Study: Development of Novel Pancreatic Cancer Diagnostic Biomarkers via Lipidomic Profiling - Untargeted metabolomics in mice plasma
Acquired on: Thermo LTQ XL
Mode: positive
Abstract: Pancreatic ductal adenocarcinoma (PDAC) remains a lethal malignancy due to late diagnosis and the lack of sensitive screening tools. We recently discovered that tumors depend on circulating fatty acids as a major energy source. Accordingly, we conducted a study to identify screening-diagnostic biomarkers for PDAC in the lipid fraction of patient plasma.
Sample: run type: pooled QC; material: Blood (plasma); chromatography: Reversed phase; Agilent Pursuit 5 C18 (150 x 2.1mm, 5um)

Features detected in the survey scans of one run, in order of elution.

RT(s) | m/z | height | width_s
47 | 152.946 | 3.5e5 | 23
62 | 195.035 | 4.3e5 | 4
68 | 203.051 | 1.6e7 | 12
70 | 140.067 | 3.0e6 | 10
70 | 83.046 | 1.5e6 | 13
72 | 261.129 | 4.6e6 | 13
72 | 301.139 | 3.5e6 | 18
72 | 217.103 | 2.9e6 | 13
72 | 158.963 | 2.4e6 | 11
72 | 226.950 | 2.3e6 | 11
72 | 118.085 | 2.0e6 | 16
72 | 219.025 | 2.0e6 | 13
72 | 281.171 | 1.6e6 | 18
72 | 90.976 | 1.3e6 | 8
76 | 135.002 | 2.9e6 | 11
76 | 157.083 | 1.6e6 | 18
78 | 132.101 | 4.9e6 | 17
78 | 166.085 | 1.8e6 | 15
91 | 359.202 | 1.6e6 | 8
91 | 79.075 | 1.4e6 | 112
91 | 234.205 | 1.4e6 | 11
93 | 267.115 | 3.3e6 | 11
93 | 301.099 | 1.8e6 | 8
97 | 168.047 | 7.8e6 | 11
97 | 405.243 | 1.7e6 | 13
97 | 373.218 | 1.4e6 | 19
102 | 376.258 | 5.6e7 | 17
104 | 751.510 | 1.6e6 | 9
106 | 393.284 | 1.7e7 | 17
106 | 398.239 | 7.9e6 | 34
108 | 421.315 | 8.4e5 | 23
108 | 449.346 | 7.1e5 | 15
110 | 419.259 | 2.0e6 | 8
118 | 262.236 | 9.7e5 | 8
122 | 433.275 | 1.6e6 | 11
122 | 387.233 | 1.0e6 | 21
129 | 392.252 | 1.1e6 | 10
129 | 414.234 | 6.8e5 | 7
134 | 239.160 | 8.8e5 | 10
135 | 260.236 | 2.3e6 | 9
137 | 199.168 | 5.9e5 | 22
139 | 447.290 | 2.2e6 | 10
139 | 401.249 | 1.3e6 | 8
139 | 205.074 | 1.1e6 | 67
140 | 145.016 | 1.1e6 | 79
146 | 325.197 | 4.3e5 | 6
158 | 461.306 | 8.5e5 | 7
159 | 121.122 | 1.4e7 | 161
159 | 103.111 | 7.6e6 | 161
159 | 61.064 | 4.3e6 | 212
159 | 135.101 | 1.3e6 | 109
159 | 274.273 | 1.1e6 | 11
159 | 157.083 | 8.2e5 | 53
159 | 235.168 | 5.2e5 | 4
162 | 104.114 | 5.4e5 | 49
165 | 239.199 | 5.2e5 | 4
168 | 288.288 | 6.3e6 | 15
173 | 259.189 | 8.4e6 | 12
173 | 281.171 | 5.6e6 | 12
178 | 301.139 | 6.8e6 | 22
178 | 279.158 | 5.6e6 | 26
178 | 205.084 | 1.6e6 | 13
179 | 149.022 | 4.1e6 | 24
184 | 393.309 | 3.3e7 | 11
184 | 415.291 | 4.1e6 | 11
188 | 290.283 | 7.4e6 | 12
188 | 122.125 | 9.4e5 | 107
196 | 309.202 | 4.5e7 | 11
196 | 199.168 | 3.7e7 | 10
196 | 287.220 | 2.2e7 | 10
196 | 304.247 | 2.0e7 | 10
196 | 111.116 | 1.6e7 | 10
203 | 135.101 | 9.7e5 | 38
207 | 157.082 | 6.4e5 | 11
209 | 280.161 | 5.9e5 | 11
209 | 302.143 | 5.7e5 | 11
218 | 494.321 | 1.9e6 | 8
224 | 544.337 | 6.3e6 | 12
224 | 568.336 | 3.6e6 | 12
224 | 122.125 | 7.5e5 | 25
226 | 79.075 | 1.2e6 | 38
228 | 520.337 | 2.4e7 | 13
228 | 542.318 | 2.1e6 | 17
228 | 200.200 | 1.6e6 | 9
235 | 255.242 | 1.2e7 | 9
235 | 214.251 | 1.9e6 | 10
239 | 496.337 | 3.9e7 | 11
242 | 518.318 | 4.4e6 | 13
244 | 337.272 | 8.7e6 | 8
244 | 355.282 | 7.7e6 | 11
244 | 377.264 | 7.6e6 | 13
246 | 522.352 | 1.4e7 | 8
248 | 372.309 | 3.5e6 | 8
250 | 230.247 | 7.7e6 | 23
250 | 316.320 | 2.7e6 | 11
250 | 318.314 | 2.5e6 | 11
252 | 325.309 | 5.6e6 | 17
252 | 365.301 | 3.9e6 | 13
256 | 282.278 | 2.5e7 | 8
259 | 228.231 | 2.3e7 | 10
